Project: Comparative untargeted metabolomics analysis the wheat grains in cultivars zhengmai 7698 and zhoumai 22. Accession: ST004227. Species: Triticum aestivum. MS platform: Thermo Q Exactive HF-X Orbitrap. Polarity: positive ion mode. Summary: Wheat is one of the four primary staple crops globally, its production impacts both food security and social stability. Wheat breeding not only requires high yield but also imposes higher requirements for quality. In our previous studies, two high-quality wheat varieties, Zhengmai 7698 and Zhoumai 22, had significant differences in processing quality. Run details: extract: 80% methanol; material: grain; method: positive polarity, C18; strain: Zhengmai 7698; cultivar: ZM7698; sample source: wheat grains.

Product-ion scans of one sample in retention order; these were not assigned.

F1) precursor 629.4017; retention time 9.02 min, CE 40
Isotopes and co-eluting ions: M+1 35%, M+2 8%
- vs [50-100%]: 629.4015, 569.3450
- m [5-20%]: 417.2251, 300.9688
- w [0-5%]: 499.3048, 69.9306, 570.3474, 203.0533, 69.9352, 485.2871

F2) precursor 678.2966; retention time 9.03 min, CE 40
- vs [50-100%]: 516.3224
- s [20-50%]: 515.3195
- m [5-20%]: 542.3215, 146.9816, 300.9437, 86.0969
- w [0-5%]: 348.0980, 483.2491, 300.9879, 517.3222

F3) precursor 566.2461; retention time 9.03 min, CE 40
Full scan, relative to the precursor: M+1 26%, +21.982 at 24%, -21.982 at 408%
- vs [50-100%]: 461.2039, 479.2143
- s [20-50%]: 124.9356, 566.2482
- m [5-20%]: 226.9518, 90.9755, 142.9480, 158.9645, 462.2050
- w [0-5%]: 310.3103

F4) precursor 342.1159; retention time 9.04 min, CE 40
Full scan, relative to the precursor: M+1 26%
- vs [50-100%]: 342.1161
- m [5-20%]: 314.1984
- w [0-5%]: 88.9530, 310.2049, 181.0496, 296.1895, 90.9770, 60.9585, 312.1817, 294.1728

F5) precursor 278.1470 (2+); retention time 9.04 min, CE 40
- vs [50-100%]: 278.1458, 261.2213, 81.0704, 95.0859
- s [20-50%]: 67.0549, 109.1014, 243.2109, 131.0016
- m [5-20%]: 123.1169, 121.1013

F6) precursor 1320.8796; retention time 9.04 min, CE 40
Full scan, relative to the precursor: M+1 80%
- vs [50-100%]: 804.5499, 300.9608
- s [20-50%]: 745.4793, 146.9819
- m [5-20%]: 709.6130, 621.4865, 95.0860, 321.2218, 213.9921

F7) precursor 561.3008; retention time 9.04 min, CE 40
- vs [50-100%]: 259.0786, 299.0710, 561.2988
- s [20-50%]: 281.0603, 325.2110, 104.9924
- m [5-20%]: 214.2171, 288.9217, 137.0183, 90.9769

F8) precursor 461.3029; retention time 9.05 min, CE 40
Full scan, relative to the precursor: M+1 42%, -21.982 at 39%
- vs [50-100%]: 461.3009
- m [5-20%]: 124.9375, 216.0138
- w [0-5%]: 419.1777, 180.9634, 300.9645, 64.9778, 198.9746, 401.1643, 167.0558

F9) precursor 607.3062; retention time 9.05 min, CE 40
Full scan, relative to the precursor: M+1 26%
- vs [50-100%]: 539.3188
- m [5-20%]: 184.0737, 300.9433, 540.3214
- w [0-5%]: 561.2966, 300.9855, 539.4135, 86.0970, 59.9226, 104.1080

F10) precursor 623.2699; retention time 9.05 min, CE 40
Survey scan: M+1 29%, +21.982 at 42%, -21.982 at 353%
- vs [50-100%]: 401.1974, 577.2659, 315.0365
- s [20-50%]: 138.9678, 206.9945
- m [5-20%]: 180.9785, 413.1975, 333.0471, 170.9949, 192.9791

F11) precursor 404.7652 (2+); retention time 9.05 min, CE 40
- vs [50-100%]: 278.1456
- s [20-50%]: 278.6474
- m [5-20%]: 123.0443, 131.0016, 147.0308, 149.0122, 156.0362, 81.0704, 67.0549, 124.0477

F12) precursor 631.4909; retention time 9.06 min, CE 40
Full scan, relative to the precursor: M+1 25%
- vs [50-100%]: 631.4913
- m [5-20%]: 571.3521, 300.9546
- w [0-5%]: 585.5356, 319.2254, 86.0968, 406.8226, 212.1379, 91.1062

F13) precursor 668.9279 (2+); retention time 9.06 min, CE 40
- vs [50-100%]: 668.9267, 502.3293, 319.1943, 184.0735
- s [20-50%]: 337.2047, 555.2847, 158.9965, 98.9758, 125.0000, 528.8081

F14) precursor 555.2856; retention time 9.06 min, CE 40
- vs [50-100%]: 555.2900
- s [20-50%]: 98.9757, 319.1942, 293.0543, 112.9912, 337.2049, 158.9966, 131.0015, 275.0436
- m [5-20%]: 379.2156

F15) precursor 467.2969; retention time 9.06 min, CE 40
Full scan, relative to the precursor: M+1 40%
- vs [50-100%]: 467.2973
- w [0-5%]: 300.9688, 51.9199, 64.9779, 262.9213, 232.9279, 194.9355, 51.9228, 51.9286, 51.9259

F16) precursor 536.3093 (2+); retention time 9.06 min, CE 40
- vs [50-100%]: 536.3045, 461.2040, 181.9954
- m [5-20%]: 124.9377, 278.1457, 131.0017, 147.0309, 319.1938, 149.0121, 293.0540

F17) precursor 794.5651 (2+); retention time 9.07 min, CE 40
- vs [50-100%]: 484.3231, 213.5055

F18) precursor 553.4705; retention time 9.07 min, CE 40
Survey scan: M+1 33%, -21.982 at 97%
- vs [50-100%]: 198.9745
- s [20-50%]: 300.2299
- m [5-20%]: 276.2294, 124.9380, 461.2042, 216.9849
- w [0-5%]: 300.9622, 198.9960, 521.3577, 142.9477

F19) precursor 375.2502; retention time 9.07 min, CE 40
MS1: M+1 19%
- vs [50-100%]: 375.2516
- w [0-5%]: 300.9603

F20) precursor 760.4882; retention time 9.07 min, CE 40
- vs [50-100%]: 184.0731
- s [20-50%]: 86.0969
- m [5-20%]: 124.9999
- w [0-5%]: 60.0815, 457.2318, 98.9847, 71.0735, 104.1074, 185.0767, 455.2165

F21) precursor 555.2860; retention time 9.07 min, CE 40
- vs [50-100%]: 555.2902
- s [20-50%]: 319.1942, 98.9757, 293.0543, 158.9966, 112.9912, 337.2050, 275.0438, 131.0017
- m [5-20%]: 177.0073

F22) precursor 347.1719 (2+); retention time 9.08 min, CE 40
- vs [50-100%]: 347.1721
- m [5-20%]: 131.0017, 213.4145, 266.1456, 149.0122, 147.0307, 293.0547, 57.0706, 156.0362
- w [0-5%]: 334.2049

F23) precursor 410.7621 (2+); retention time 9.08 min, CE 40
- vs [50-100%]: 319.1944, 502.3291, 337.2049
- s [20-50%]: 86.0970
- m [5-20%]: 503.3328, 320.1981, 163.0156, 125.0000, 338.2084, 504.3429

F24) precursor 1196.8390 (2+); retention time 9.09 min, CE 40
- vs [50-100%]: 804.5526, 300.9697, 806.5645
- s [20-50%]: 805.5490, 221.6369, 300.9127, 221.6155, 1196.8284, 221.6591, 1939.4509

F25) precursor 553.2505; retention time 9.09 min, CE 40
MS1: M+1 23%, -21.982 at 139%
- vs [50-100%]: 198.9744, 553.2510
- m [5-20%]: 124.9378, 461.2035, 300.2293, 216.9848
- w [0-5%]: 216.1548, 142.9481, 276.2295, 300.9602

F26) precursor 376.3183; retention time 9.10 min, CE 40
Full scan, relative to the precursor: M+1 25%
- vs [50-100%]: 376.3177
- w [0-5%]: 300.9469, 57.0704, 300.9890

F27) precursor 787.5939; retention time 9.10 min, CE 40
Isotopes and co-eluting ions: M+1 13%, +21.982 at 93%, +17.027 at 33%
- vs [50-100%]: 184.0735
- s [20-50%]: 185.0770, 86.0970, 186.0780, 125.0000
- m [5-20%]: 87.1002, 213.7667
- w [0-5%]: 60.0815, 127.0042, 124.9376

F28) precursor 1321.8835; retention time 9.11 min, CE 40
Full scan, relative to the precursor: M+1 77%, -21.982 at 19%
- vs [50-100%]: 300.9634, 805.5519
- s [20-50%]: 804.5490, 710.4459, 146.9814
- m [5-20%]: 806.5501, 403.4296, 109.0484, 858.2078, 535.2548

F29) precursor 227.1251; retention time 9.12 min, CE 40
- vs [50-100%]: 90.9770
- m [5-20%]: 158.9641, 227.1220
- w [0-5%]: 213.9120

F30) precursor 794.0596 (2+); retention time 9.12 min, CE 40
- vs [50-100%]: 484.3232
